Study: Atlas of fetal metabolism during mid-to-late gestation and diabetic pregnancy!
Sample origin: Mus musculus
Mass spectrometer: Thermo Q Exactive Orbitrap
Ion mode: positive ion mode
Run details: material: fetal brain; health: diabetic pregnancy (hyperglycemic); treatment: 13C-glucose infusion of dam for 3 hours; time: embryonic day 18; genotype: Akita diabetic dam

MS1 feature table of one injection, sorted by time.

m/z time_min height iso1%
299.0625 10.71 1.2e4 -
256.0296 10.71 1.2e4 -
193.0340 10.71 1.1e4 -
528.9399 10.71 1.1e4 -
224.0756 10.71 9.6e3 -
133.0606 10.71 8.9e3 -
280.2627 10.71 6.7e3 -
264.0707 10.76 3.8e4 -
368.0401 10.76 2.5e4 -
608.0894 10.76 1.6e4 -
298.0593 10.76 1.3e4 -
238.0010 10.76 1.2e4 -
239.0041 10.76 1.1e4 -
628.0648 10.76 1.1e4 -
385.0666 10.76 1.0e4 -
390.0223 10.76 9.4e3 -
171.0879 10.76 8.1e3 -
278.0113 10.76 8.0e3 -
330.2015 10.76 5.9e3 -
150.0759 10.76 5.8e3 -
226.1796 10.76 5.4e3 -
343.2045 10.76 5.1e3 -
286.0526 10.82 2.1e4 -
218.1495 10.82 1.6e4 -
400.1461 10.82 5.7e3 -
406.1446 10.87 6.0e4 -
244.0780 10.87 8.4e3 -
118.0519 10.87 6.3e3 -
187.1075 10.87 5.2e3 -
298.1866 10.93 1.9e5 13
341.0024 10.93 6.1e4 18
189.1328 10.93 2.6e4 -
203.0523 10.93 1.6e4 -
240.9244 10.93 1.5e4 -
332.0528 10.93 1.3e4 -
262.9063 10.93 1.2e4 -
384.9662 10.93 1.1e4 -
300.8908 10.93 1.1e4 -
277.0942 10.93 1.0e4 -
180.9037 10.93 9.8e3 -
410.0301 10.93 7.7e3 -
450.0173 10.93 7.5e3 -
86.0605 10.99 9.6e4 -
340.0621 10.99 2.6e4 -
483.9907 10.99 2.3e4 -
322.9917 10.99 2.2e4 -
527.0327 10.99 1.7e4 -
233.1492 10.99 1.2e4 -
239.9318 10.99 1.1e4 -
242.9064 10.99 9.9e3 -
146.1173 10.99 8.0e3 -
200.1279 10.99 6.6e3 -
104.0672 10.99 6.4e3 -
331.0014 10.99 6.2e3 -
306.0746 11.04 7.6e4 -
306.0923 11.04 7.4e4 -
328.0741 11.04 4.7e4 -
175.1439 11.04 4.1e4 -
372.0342 11.04 3.9e4 -
189.1889 11.04 3.1e4 -
190.1567 11.04 2.8e4 -
189.1684 11.04 2.6e4 -
218.9838 11.04 2.1e4 -
189.1668 11.04 1.8e4 -
133.1368 11.04 1.2e4 -
185.9900 11.04 8.4e3 -
188.9574 11.04 7.1e3 -
144.1381 11.04 6.6e3 -
185.1170 11.04 6.4e3 -
150.0264 11.04 5.5e3 -
486.0620 11.10 4.6e4 48
257.1522 11.10 4.2e4 -
133.0562 11.10 3.4e4 -
133.1139 11.10 2.6e4 -
212.0544 11.10 2.1e4 -
328.0568 11.10 1.8e4 -
189.2299 11.10 1.7e4 -
508.0443 11.10 1.3e4 -
189.1230 11.10 1.3e4 -
213.1207 11.10 1.1e4 -
92.0710 11.10 9.2e3 -
402.2256 11.10 8.1e3 -
380.8932 11.10 7.0e3 -
171.0532 11.10 6.7e3 -
122.0600 11.10 6.5e3 -
394.1881 11.10 6.5e3 -
286.2007 11.10 5.7e3 -
112.0871 11.16 1.4e5 -
424.1009 11.16 4.2e4 -
344.1840 11.16 2.9e4 -
133.1023 11.16 2.3e4 -
250.0374 11.16 1.9e4 -
618.1972 11.16 1.1e4 -
115.0755 11.16 6.7e3 -
155.0788 11.22 5.5e4 -
136.1070 11.22 4.5e4 -
163.1074 11.22 4.1e4 -
177.0607 11.22 1.7e4 -
137.1103 11.22 1.5e4 -
354.0349 11.22 1.2e4 -
70.0658 11.22 1.2e4 -
387.1391 11.22 1.2e4 -
157.0857 11.22 8.6e3 -
119.0808 11.22 8.5e3 -
177.0861 11.22 6.5e3 -
714.7241 11.22 5.9e3 -
214.1797 11.22 5.8e3 -
142.9479 11.28 1.0e5 -
133.0800 11.28 4.6e4 -
133.1384 11.28 2.7e4 -
133.1125 11.28 2.3e4 -
133.1012 11.28 1.8e4 -
158.9218 11.28 1.5e4 -
242.9988 11.28 1.0e4 -
260.0101 11.28 8.4e3 -
116.0572 11.28 7.9e3 -
200.2007 11.28 6.8e3 -
193.0016 11.28 6.0e3 -
201.1231 11.28 5.9e3 -
116.1046 11.28 5.5e3 -
203.0062 11.33 2.2e4 -
133.1154 11.33 1.4e4 -
340.0184 11.33 1.2e4 -
223.9538 11.33 1.2e4 -
113.0904 11.33 8.7e3 -
212.0329 11.33 8.5e3 -
186.9116 11.33 8.2e3 -
434.1393 11.33 6.7e3 -
178.9859 11.33 5.8e3 -
81.0452 11.33 5.8e3 -
201.1593 11.33 5.4e3 -
96.9576 11.39 8.3e3 -
369.2486 11.45 1.2e5 21
100.1124 11.45 9.2e4 7
185.1282 11.45 5.0e4 -
179.1282 11.45 3.9e4 -
220.9247 11.45 3.3e4 -
217.9496 11.45 1.9e4 -
201.9724 11.45 1.1e4 -
124.0412 11.45 6.5e3 -
358.0289 11.51 3.7e4 -
362.9842 11.51 3.1e4 -
405.0083 11.51 2.0e4 -
406.1447 11.51 1.5e4 -
232.1648 11.51 8.6e3 -
173.1363 11.51 5.9e3 -
357.2485 11.57 1.1e5 18
598.0666 11.57 8.1e4 30
603.0224 11.57 3.2e4 27
212.1735 11.57 2.9e4 -
601.0760 11.57 1.2e4 -
422.0345 11.57 8.9e3 -
187.0963 11.57 7.3e3 -
144.1017 11.63 4.0e4 -
161.0732 11.63 3.9e4 -
499.0788 11.63 1.5e4 -
157.0282 11.63 9.0e3 -
562.9927 11.63 8.2e3 -
218.1496 11.63 8.2e3 -
118.0514 11.63 7.9e3 -
183.9744 11.63 6.5e3 -
216.1591 11.63 5.0e3 -
372.2152 11.68 8.5e4 18
523.9967 11.68 7.1e4 12
183.1101 11.68 6.3e4 -
164.9298 11.68 4.9e4 -
205.0921 11.68 3.2e4 -
545.9797 11.68 1.4e4 -
563.9757 11.68 1.3e4 -
586.9929 11.68 8.3e3 -
166.9746 11.68 7.2e3 -
275.2070 11.68 7.0e3 -
154.0860 11.68 6.9e3 -
188.0915 11.68 6.8e3 -
585.9584 11.68 6.3e3 -
217.0815 11.68 6.2e3 -
330.2014 11.68 5.7e3 -
198.0068 11.68 5.3e3 -
268.1900 11.68 4.7e3 -
161.1352 11.74 3.2e4 -
162.1253 11.74 3.1e4 -
161.1212 11.74 2.9e4 -
161.1226 11.74 2.9e4 -
161.1063 11.74 2.7e4 -
161.1372 11.74 1.2e4 -
281.0865 11.74 1.2e4 -
161.1016 11.74 1.1e4 -
243.1573 11.74 9.7e3 -
254.1606 11.74 9.6e3 -
116.1071 11.74 9.4e3 -
205.1180 11.74 9.2e3 -
709.6466 11.74 8.6e3 -
164.1278 11.74 8.2e3 -
153.0908 11.74 5.8e3 -
828.2538 11.74 5.4e3 -
106.9718 11.74 5.0e3 -
118.0904 11.74 4.9e3 -
161.1822 11.80 4.3e4 -
168.9457 11.80 2.3e4 -
188.1390 11.80 1.3e4 -
